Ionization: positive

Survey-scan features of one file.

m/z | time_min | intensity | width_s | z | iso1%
146.165 | 0.70 | 2.7e2 | 5 | - | -
128.021 | 0.71 | 1.9e2 | 4 | - | -
110.002 | 0.72 | 7.9e2 | 3 | - | -
223.989 | 0.72 | 5.3e2 | 4 | - | -
200.971 | 0.72 | 4.0e2 | 4 | - | -
442.879 | 0.72 | 2.7e2 | 4 | 1 | 33
426.902 | 0.72 | 2.5e2 | 4 | - | -
640.886 | 0.72 | 2.4e2 | 3 | - | -
312.921 | 0.72 | 2.3e2 | 4 | 1 | 31
556.860 | 0.72 | 2.1e2 | 3 | 1 | 50
638.886 | 0.72 | 2.0e2 | 3 | - | -
656.863 | 0.72 | 1.8e2 | 4 | 1 | 55
639.886 | 0.72 | 1.8e2 | 3 | - | -
540.882 | 0.72 | 1.8e2 | 3 | 1 | 56
398.906 | 0.72 | 1.7e2 | 4 | - | -
114.989 | 0.72 | 1.7e2 | 5 | - | -
427.901 | 0.72 | 1.5e2 | 4 | - | -
428.900 | 0.72 | 1.4e2 | 3 | - | -
642.875 | 0.72 | 1.4e2 | 4 | 1 | 54
655.864 | 0.72 | 1.3e2 | 4 | - | -
202.973 | 0.72 | 1.3e2 | 3 | 1 | 20
458.854 | 0.72 | 1.2e2 | 3 | - | -
672.841 | 0.72 | 1.2e2 | 4 | 1 | 51
198.939 | 0.73 | 5.6e2 | 5 | 1 | 23
182.963 | 0.73 | 3.3e2 | 4 | - | -
112.008 | 0.73 | 3.1e2 | 4 | - | -
111.011 | 0.73 | 2.9e2 | 4 | - | -
125.987 | 0.73 | 2.8e2 | 4 | - | -
214.918 | 0.73 | 2.3e2 | 4 | - | -
225.989 | 0.73 | 2.2e2 | 4 | 1 | 19
384.928 | 0.73 | 1.6e2 | 3 | - | -
654.863 | 0.73 | 1.6e2 | 3 | - | -
151.036 | 0.73 | 1.5e2 | 4 | - | -
670.842 | 0.73 | 1.4e2 | 3 | - | -
239.967 | 0.73 | 1.3e2 | 4 | - | -
201.976 | 0.73 | 1.3e2 | 3 | - | -
328.899 | 0.74 | 1.4e2 | 4 | 1 | 25
131.129 | 0.74 | 3.2e2 | 4 | - | -
114.102 | 0.74 | 2.7e2 | 3 | - | -
320.866 | 0.76 | 1.0e3 | 2 | - | -
322.866 | 0.76 | 4.2e2 | 2 | - | -
488.790 | 0.77 | 3.6e2 | 2 | - | -
542.731 | 0.79 | 1.9e3 | 3 | - | -
458.769 | 0.79 | 1.4e3 | 3 | 1 | 8
544.730 | 0.79 | 1.1e3 | 3 | - | -
716.617 | 0.79 | 6.0e2 | 2 | - | -
380.768 | 0.79 | 4.5e2 | 3 | - | -
800.581 | 0.79 | 4.4e2 | 2 | - | -
710.659 | 0.79 | 4.3e2 | 3 | - | -
718.616 | 0.79 | 3.9e2 | 4 | - | -
794.622 | 0.79 | 3.9e2 | 3 | - | -
626.695 | 0.79 | 3.8e2 | 3 | - | -
884.544 | 0.79 | 3.5e2 | 2 | - | -
634.653 | 0.79 | 3.4e2 | 3 | - | -
880.582 | 0.79 | 3.0e2 | 3 | - | -
962.543 | 0.79 | 2.9e2 | 3 | - | -
712.655 | 0.79 | 2.9e2 | 2 | - | -
546.731 | 0.79 | 2.9e2 | 2 | - | -
374.809 | 0.79 | 2.8e2 | 3 | - | -
124.924 | 0.79 | 2.3e2 | 4 | - | -
1048.502 | 0.79 | 2.3e2 | 4 | - | -
882.569 | 0.79 | 1.6e2 | 2 | - | -
462.768 | 0.79 | 1.6e2 | 2 | - | -
1216.428 | 0.79 | 1.4e2 | 3 | - | -
290.846 | 0.79 | 3.7e3 | 4 | 1 | 5
206.880 | 0.79 | 2.0e3 | 3 | - | -
122.923 | 0.79 | 1.2e3 | 4 | - | -
208.886 | 0.79 | 7.3e2 | 4 | - | -
294.847 | 0.79 | 1.7e2 | 3 | - | -
868.560 | 0.80 | 2.6e2 | 3 | - | -
786.596 | 0.80 | 2.5e2 | 2 | - | -
618.675 | 0.80 | 1.8e2 | 2 | - | -
181.962 | 0.81 | 7.6e2 | 2 | - | -
112.896 | 0.81 | 5.8e2 | 2 | - | -
114.894 | 0.81 | 3.4e2 | 2 | - | -
222.988 | 0.82 | 1.3e3 | 2 | - | -
251.032 | 0.82 | 8.5e2 | 2 | - | -
208.973 | 0.82 | 8.0e2 | 2 | - | -
175.119 | 0.82 | 3.6e2 | 4 | - | -
224.988 | 0.82 | 2.2e2 | 2 | - | -
139.915 | 0.83 | 5.2e2 | 2 | - | -
323.940 | 0.83 | 5.0e2 | 2 | - | -
296.066 | 0.83 | 4.5e2 | 2 | - | -
543.725 | 0.83 | 3.3e2 | 3 | - | -
258.109 | 0.84 | 2.0e2 | 3 | - | -
147.076 | 0.85 | 3.9e2 | 3 | - | -
104.101 | 0.85 | 6.6e2 | 5 | - | -
148.060 | 0.86 | 3.8e2 | 3 | - | -
517.010 | 0.91 | 1.5e2 | 5 | - | -
482.030 | 0.92 | 1.9e2 | 2 | - | -
117.073 | 0.92 | 1.6e2 | 3 | - | -
859.134 | 0.92 | 1.4e2 | 3 | - | -
382.082 | 0.93 | 7.2e2 | 3 | - | -
723.199 | 0.93 | 5.9e2 | 2 | - | -
383.082 | 0.93 | 5.7e2 | 4 | 1 | 17
458.186 | 0.93 | 3.0e2 | 2 | - | -
1065.318 | 0.93 | 2.9e2 | 2 | - | -
783.223 | 0.93 | 2.1e2 | 2 | - | -
586.209 | 0.93 | 1.9e2 | 2 | - | -
279.050 | 0.93 | 1.6e2 | 4 | - | -
145.051 | 0.93 | 1.5e2 | 3 | - | -
343.127 | 0.93 | 1.5e2 | 3 | - | -
448.167 | 0.93 | 1.4e2 | 3 | - | -
244.091 | 0.94 | 8.0e2 | 2 | 1 | 15
664.121 | 0.94 | 3.6e2 | 3 | 1 | 30
543.126 | 0.94 | 3.1e2 | 3 | 1 | 23
490.180 | 0.94 | 2.2e2 | 3 | - | -
127.039 | 0.94 | 2.2e2 | 2 | - | -
310.096 | 0.94 | 1.8e2 | 5 | - | -
360.148 | 0.94 | 1.5e2 | 4 | - | -
1150.218 | 0.94 | 1.3e2 | 3 | - | -
428.011 | 0.94 | 1.3e2 | 6 | - | -
348.052 | 0.95 | 4.2e2 | 10 | 1 | 18
808.084 | 0.95 | 1.7e2 | 3 | - | -
465.964 | 0.97 | 3.3e2 | 7 | 1 | 17
310.090 | 1.22 | 1.5e2 | 3 | - | -
118.086 | 1.30 | 2.0e2 | 4 | - | -
150.059 | 1.45 | 1.2e2 | 6 | - | -
233.060 | 1.46 | 1.4e2 | 7 | - | -
308.075 | 1.48 | 2.2e3 | 3 | - | -
309.096 | 1.48 | 6.6e2 | 7 | - | -
310.091 | 1.48 | 4.7e2 | 6 | - | -
1004.228 | 1.48 | 4.7e2 | 3 | 1 | 41
179.048 | 1.48 | 4.1e2 | 7 | 1 | 9
664.118 | 1.48 | 2.4e2 | 3 | - | -
735.091 | 1.48 | 2.1e2 | 6 | 1 | 28
697.140 | 1.48 | 1.7e2 | 4 | 1 | 31
162.024 | 1.48 | 1.3e2 | 7 | - | -
482.110 | 1.50 | 1.6e2 | 5 | 1 | 24
348.052 | 1.58 | 2.3e2 | 12 | - | -
118.033 | 1.59 | 1.6e2 | 8 | - | -
148.044 | 1.61 | 3.4e2 | 9 | - | -
130.035 | 1.61 | 2.6e2 | 8 | - | -
850.048 | 1.62 | 1.3e2 | 8 | 1 | 38
292.085 | 1.63 | 1.5e2 | 15 | - | -
443.973 | 1.65 | 1.4e2 | 11 | 1 | 26
141.960 | 1.73 | 1.3e2 | 38 | - | -
332.133 | 1.83 | 6.1e2 | 4 | 1 | 17
182.082 | 1.88 | 1.6e2 | 4 | - | -
307.079 | 1.89 | 2.6e2 | 4 | 2 | 32
132.102 | 1.97 | 2.3e2 | 4 | - | -
121.064 | 2.00 | 3.3e2 | 3 | - | -
132.101 | 2.05 | 2.4e2 | 3 | 1 | 9
158.963 | 2.14 | 1.4e2 | 30 | - | -
113.965 | 2.14 | 1.4e2 | 32 | 1 | 15
180.088 | 2.18 | 1.8e2 | 2 | - | -
721.076 | 2.23 | 1.3e2 | 5 | 1 | 38
294.100 | 2.24 | 1.7e3 | 4 | 1 | 15
667.154 | 2.24 | 1.6e3 | 3 | 1 | 27
132.043 | 2.24 | 1.5e3 | 4 | - | -
374.057 | 2.24 | 5.2e2 | 4 | 1 | 16
747.111 | 2.24 | 3.5e2 | 3 | 1 | 30
1094.129 | 2.24 | 2.7e2 | 3 | 1 | 46
1040.209 | 2.24 | 2.5e2 | 3 | 1 | 42
133.053 | 2.24 | 2.1e2 | 3 | - | -
134.046 | 2.24 | 1.7e2 | 4 | - | -
689.107 | 2.24 | 1.4e2 | 4 | - | -
316.002 | 2.26 | 1.8e2 | 5 | - | -
347.013 | 2.27 | 2.3e2 | 7 | - | -
427.979 | 2.27 | 1.8e2 | 5 | 1 | 26
538.128 | 2.31 | 6.0e2 | 3 | 1 | 25
226.068 | 2.39 | 7.3e2 | 4 | - | -
209.044 | 2.40 | 3.4e2 | 2 | - | -
180.066 | 2.40 | 2.1e2 | 3 | - | -
227.077 | 2.40 | 1.7e2 | 3 | - | -
568.172 | 2.42 | 3.1e2 | 3 | 1 | 30
210.073 | 2.43 | 4.6e2 | 3 | - | -
552.178 | 2.43 | 3.4e2 | 2 | - | -
164.073 | 2.44 | 1.3e2 | 4 | - | -
166.083 | 2.57 | 7.1e2 | 3 | - | -
120.078 | 2.57 | 5.8e2 | 3 | - | -
384.118 | 2.65 | 1.6e2 | 4 | - | -
220.119 | 2.71 | 1.4e2 | 2 | - | -
125.024 | 2.74 | 1.7e2 | 3 | - | -
400.145 | 2.83 | 5.4e2 | 3 | - | -
238.093 | 2.83 | 5.4e2 | 3 | 1 | 14
188.111 | 2.83 | 3.1e2 | 3 | - | -
534.025 | 2.83 | 2.2e2 | 2 | 1 | 24
453.059 | 2.83 | 1.9e2 | 3 | - | -
192.141 | 2.90 | 4.1e2 | 3 | - | -
146.063 | 2.93 | 4.2e2 | 3 | - | -
361.028 | 2.93 | 1.9e2 | 3 | - | -
308.117 | 2.93 | 1.7e2 | 3 | - | -
158.963 | 3.03 | 1.7e2 | 63 | - | -
392.149 | 3.13 | 1.4e2 | 3 | 1 | 20
334.035 | 3.15 | 1.3e2 | 4 | - | -
191.035 | 3.22 | 1.3e2 | 3 | - | -
188.070 | 3.24 | 4.2e2 | 3 | 1 | 12
205.098 | 3.24 | 1.8e2 | 2 | - | -
113.965 | 3.31 | 1.4e2 | 63 | - | -
252.104 | 3.34 | 1.9e3 | 3 | - | -
548.039 | 3.34 | 3.1e2 | 4 | 1 | 30
467.073 | 3.34 | 2.4e2 | 3 | - | -
1040.151 | 3.34 | 1.6e2 | 3 | - | -
414.156 | 3.35 | 2.8e3 | 3 | - | -
862.231 | 3.35 | 1.2e3 | 3 | 1 | 35
907.280 | 3.35 | 1.1e3 | 3 | - | -
415.167 | 3.35 | 7.5e2 | 3 | - | -
416.161 | 3.35 | 4.7e2 | 3 | - | -
381.142 | 3.35 | 4.4e2 | 3 | 1 | 20
254.108 | 3.35 | 3.9e2 | 3 | - | -
909.278 | 3.35 | 3.6e2 | 2 | - | -
987.235 | 3.35 | 3.4e2 | 2 | 1 | 39
494.120 | 3.35 | 3.3e2 | 3 | 1 | 19
184.115 | 3.35 | 2.7e2 | 4 | - | -
203.130 | 3.35 | 1.7e2 | 3 | - | -
185.123 | 3.35 | 1.3e2 | 2 | - | -
202.122 | 3.36 | 8.1e2 | 2 | - | -
369.111 | 3.36 | 6.2e2 | 3 | 1 | 18
253.114 | 3.36 | 4.2e2 | 3 | - | -
817.178 | 3.36 | 1.8e2 | 2 | - | -
498.171 | 3.36 | 1.6e2 | 3 | - | -
207.056 | 3.37 | 9.1e2 | 3 | - | -
130.065 | 3.37 | 3.2e2 | 3 | 1 | 13
208.065 | 3.37 | 1.5e2 | 3 | - | -
502.986 | 3.37 | 1.8e2 | 4 | 1 | 17
422.025 | 3.37 | 1.6e2 | 4 | 1 | 32
249.090 | 3.50 | 1.4e2 | 3 | - | -
113.965 | 3.67 | 1.4e2 | 414 | - | -
741.228 | 3.74 | 1.8e3 | 3 | 1 | 34
595.168 | 3.74 | 4.7e2 | 3 | 1 | 31
433.113 | 3.74 | 3.0e2 | 3 | 1 | 23
194.068 | 3.75 | 1.6e2 | 3 | - | -
409.036 | 3.75 | 1.3e2 | 5 | - | -
356.121 | 3.75 | 1.2e2 | 3 | 1 | 21
398.186 | 3.82 | 1.3e2 | 2 | - | -
208.072 | 3.83 | 2.5e2 | 3 | - | -
664.111 | 3.83 | 2.0e2 | 3 | - | -
665.120 | 3.83 | 1.8e2 | 3 | - | -
411.087 | 3.83 | 1.7e2 | 3 | 1 | 23
673.129 | 3.83 | 1.3e2 | 2 | - | -
225.075 | 3.84 | 8.1e2 | 3 | 1 | 16
440.039 | 3.84 | 2.7e2 | 2 | - | -
386.122 | 3.84 | 2.2e2 | 3 | - | -
441.048 | 3.84 | 2.2e2 | 3 | - | -
795.237 | 3.84 | 1.8e2 | 2 | 1 | 31
404.157 | 3.84 | 1.8e2 | 3 | - | -
224.070 | 3.84 | 1.7e2 | 4 | - | -
425.083 | 3.84 | 1.3e2 | 4 | - | -
399.121 | 3.88 | 8.6e2 | 3 | 1 | 26
237.068 | 3.88 | 7.6e2 | 3 | 1 | 18
160.075 | 3.88 | 4.4e2 | 3 | - | -
877.196 | 3.88 | 1.5e2 | 3 | - | -
533.003 | 3.89 | 1.8e2 | 5 | 1 | 34
193.126 | 3.91 | 4.0e2 | 3 | 1 | 14
207.064 | 3.97 | 6.5e2 | 3 | - | -
404.155 | 3.97 | 4.7e2 | 3 | 1 | 25
225.076 | 3.97 | 3.7e2 | 3 | 1 | 12
440.044 | 3.97 | 2.3e2 | 3 | - | -
441.047 | 3.97 | 1.5e2 | 3 | - | -
411.089 | 3.97 | 1.4e2 | 3 | - | -
425.086 | 3.97 | 1.2e2 | 4 | - | -
440.038 | 3.98 | 1.7e2 | 3 | - | -
387.202 | 4.01 | 1.2e2 | 3 | - | -
207.137 | 4.02 | 4.0e2 | 3 | 1 | 20
595.167 | 4.26 | 1.0e3 | 3 | 1 | 31
433.113 | 4.26 | 1.7e2 | 4 | - | -
236.181 | 4.34 | 5.6e2 | 3 | - | -
237.070 | 4.46 | 2.5e2 | 3 | 1 | 12
399.122 | 4.46 | 2.2e2 | 3 | 1 | 22
799.342 | 4.46 | 2.1e2 | 3 | 1 | 45
160.077 | 4.47 | 2.7e2 | 5 | 1 | 15
207.139 | 4.56 | 1.8e2 | 4 | 1 | 21
579.172 | 4.60 | 6.6e2 | 4 | 1 | 31
433.113 | 4.61 | 4.0e2 | 4 | 1 | 25
512.210 | 4.88 | 1.5e2 | 3 | 1 | 28
341.086 | 4.89 | 3.7e2 | 4 | 1 | 21
225.077 | 4.89 | 2.0e2 | 5 | - | -
703.146 | 4.89 | 1.9e2 | 4 | 1 | 38
207.052 | 4.90 | 1.5e3 | 3 | - | -
1075.174 | 4.90 | 7.3e2 | 3 | 1 | 46
340.077 | 4.90 | 6.9e2 | 4 | - | -
735.090 | 4.90 | 5.6e2 | 4 | - | -
208.073 | 4.90 | 5.0e2 | 5 | 1 | 18
1415.260 | 4.90 | 3.7e2 | 3 | 1 | 56
698.197 | 4.90 | 3.6e2 | 4 | 1 | 42
1045.214 | 4.90 | 3.4e2 | 4 | 1 | 48
175.039 | 4.90 | 2.6e2 | 5 | 1 | 12
207.416 | 4.90 | 2.5e2 | 3 | - | -
323.075 | 4.90 | 2.4e2 | 4 | - | -
207.481 | 4.90 | 1.8e2 | 3 | - | -
392.046 | 4.90 | 1.6e2 | 5 | - | -
647.127 | 4.90 | 1.3e3 | 4 | 1 | 33
1074.165 | 4.90 | 2.8e2 | 4 | - | -
325.056 | 4.90 | 2.2e2 | 3 | - | -
679.157 | 4.90 | 1.4e2 | 3 | 1 | 49
517.135 | 4.90 | 1.2e2 | 8 | 1 | 35
350.010 | 4.91 | 1.3e2 | 4 | - | -
207.056 | 4.97 | 1.4e3 | 5 | - | -
735.088 | 4.97 | 7.7e2 | 4 | 1 | 36
358.112 | 4.97 | 7.6e2 | 4 | 1 | 21
734.084 | 4.97 | 4.1e2 | 4 | - | -
435.024 | 4.97 | 3.6e2 | 6 | - | -
705.129 | 4.97 | 3.6e2 | 4 | 1 | 37
395.007 | 4.97 | 2.9e2 | 5 | - | -
363.069 | 4.97 | 1.6e2 | 5 | - | -
365.046 | 4.97 | 1.5e2 | 10 | - | -
698.195 | 4.98 | 2.3e2 | 4 | - | -
325.055 | 4.98 | 2.3e2 | 4 | 1 | 20
719.098 | 4.98 | 1.4e2 | 4 | - | -
339.071 | 4.98 | 1.4e2 | 9 | - | -
436.028 | 4.99 | 1.9e2 | 4 | - | -
384.152 | 5.20 | 2.8e2 | 5 | - | -
518.032 | 5.20 | 1.4e2 | 5 | 1 | 28
222.099 | 5.21 | 4.6e2 | 5 | - | -
437.063 | 5.21 | 2.2e2 | 5 | 1 | 33
575.177 | 5.43 | 4.4e2 | 6 | 1 | 33
398.168 | 5.90 | 3.5e2 | 7 | 1 | 26
451.080 | 5.90 | 2.8e2 | 8 | 1 | 28
202.128 | 5.90 | 1.4e2 | 8 | - | -
236.114 | 5.91 | 6.3e2 | 7 | 1 | 16
138.129 | 5.91 | 1.3e2 | 8 | 1 | 12
532.045 | 5.92 | 1.7e2 | 7 | 1 | 29
543.208 | 6.34 | 1.3e2 | 9 | 1 | 31
158.963 | 7.86 | 2.7e2 | 362 | - | -
105.071 | 8.91 | 1.8e2 | 22 | 1 | 11
387.179 | 8.93 | 1.4e3 | 29 | 1 | 29
418.224 | 8.93 | 2.7e2 | 34 | 1 | 31
404.209 | 8.93 | 2.3e2 | 14 | 1 | 32
267.124 | 8.93 | 1.2e2 | 20 | 1 | 16
790.388 | 8.93 | 1.2e2 | 7 | 1 | 53
121.066 | 8.93 | 1.2e2 | 16 | - | -
440.360 | 12.22 | 1.3e2 | 28 | - | -
528.413 | 12.24 | 1.4e2 | 31 | - | -
484.386 | 12.26 | 1.8e2 | 35 | 1 | 28
440.363 | 12.26 | 1.3e2 | 4 | - | -
149.025 | 12.73 | 1.7e2 | 26 | - | -
658.514 | 14.10 | 1.2e2 | 56 | - | -
614.488 | 14.10 | 1.3e2 | 51 | - | -
445.121 | 14.15 | 5.5e2 | 14 | - | -
494.174 | 14.15 | 1.8e2 | 16 | - | -
447.121 | 14.15 | 1.7e2 | 15 | 1 | 36
464.135 | 14.15 | 1.4e2 | 15 | - | -
485.114 | 14.15 | 1.3e2 | 15 | 1 | 49
297.084 | 14.16 | 3.2e2 | 15 | - | -
463.133 | 14.16 | 2.7e2 | 15 | - | -
371.102 | 14.16 | 4.1e2 | 15 | 1 | 41
223.065 | 14.16 | 2.1e2 | 14 | 1 | 25
570.460 | 14.16 | 1.3e2 | 46 | - | -
446.123 | 14.17 | 2.4e2 | 15 | - | -
526.434 | 14.26 | 1.3e2 | 48 | - | -
283.282 | 14.88 | 1.3e2 | 7 | - | -
270.280 | 14.90 | 1.6e2 | 11 | - | -
282.278 | 14.95 | 5.5e2 | 11 | - | -
283.285 | 14.95 | 1.3e2 | 6 | - | -
570.464 | 15.09 | 1.3e2 | 38 | - | -
614.498 | 15.11 | 1.2e2 | 9 | - | -
614.498 | 15.18 | 1.3e2 | 16 | - | -
243.888 | 15.21 | 1.3e2 | 10 | - | -
182.965 | 15.24 | 1.4e2 | 57 | - | -
112.016 | 15.25 | 5.2e2 | 57 | - | -
140.997 | 15.29 | 1.4e2 | 56 | - | -
454.399 | 15.30 | 1.4e2 | 8 | - | -
528.420 | 15.30 | 1.4e2 | 21 | - | -
100.509 | 15.32 | 3.0e2 | 46 | - | -
506.472 | 15.32 | 1.3e2 | 61 | - | -
139.989 | 15.33 | 3.1e2 | 58 | - | -
111.522 | 15.33 | 1.8e2 | 50 | - | -
141.984 | 15.33 | 1.5e2 | 27 | - | -
371.100 | 15.36 | 1.2e3 | 7 | 1 | 39
554.179 | 15.36 | 5.8e2 | 7 | 1 | 56
568.195 | 15.36 | 4.8e2 | 7 | 1 | 56
519.141 | 15.36 | 3.0e2 | 7 | 1 | 49
559.138 | 15.36 | 2.4e2 | 7 | - | -
537.155 | 15.36 | 1.9e2 | 8 | - | -
534.503 | 15.36 | 1.3e2 | 23 | - | -
111.017 | 15.40 | 9.0e2 | 127 | - | -
570.465 | 15.40 | 1.5e2 | 5 | - | -
494.471 | 15.40 | 1.4e2 | 20 | - | -
184.987 | 15.43 | 2.7e2 | 74 | - | -
143.962 | 15.43 | 1.6e2 | 65 | - | -
510.497 | 15.44 | 1.5e2 | 13 | - | -
496.465 | 15.45 | 1.8e2 | 4 | - | -
548.518 | 15.45 | 1.5e2 | 14 | - | -
243.886 | 15.45 | 1.4e2 | 42 | - | -
614.494 | 15.46 | 1.2e2 | 6 | - | -
528.423 | 15.48 | 1.4e2 | 5 | - | -
141.986 | 15.49 | 1.3e2 | 27 | - | -
494.470 | 15.49 | 1.3e2 | 5 | - | -
570.473 | 15.56 | 1.5e2 | 20 | - | -
546.498 | 15.58 | 1.2e2 | 4 | - | -
572.476 | 15.58 | 1.6e2 | 8 | - | -
520.489 | 15.58 | 1.4e2 | 26 | - | -
532.485 | 15.60 | 1.2e2 | 14 | - | -
552.552 | 15.61 | 1.3e2 | 6 | - | -
570.467 | 15.63 | 1.7e2 | 5 | - | -
614.509 | 15.63 | 1.5e2 | 17 | - | -
614.495 | 15.64 | 1.4e2 | 7 | - | -
508.486 | 15.64 | 1.6e2 | 74 | - | -
494.466 | 15.66 | 1.4e2 | 23 | - | -
532.487 | 15.66 | 1.3e2 | 9 | - | -
468.418 | 15.68 | 1.6e2 | 5 | - | -
524.518 | 15.69 | 1.6e2 | 28 | - | -
570.474 | 15.69 | 1.5e2 | 6 | - | -
338.344 | 15.69 | 1.5e2 | 14 | 1 | 28
534.503 | 15.71 | 1.8e2 | 20 | - | -
482.438 | 15.74 | 1.9e2 | 4 | - | -
141.981 | 15.75 | 1.4e2 | 5 | - | -
548.516 | 15.77 | 1.7e2 | 61 | - | -
496.480 | 15.77 | 1.6e2 | 14 | - | -
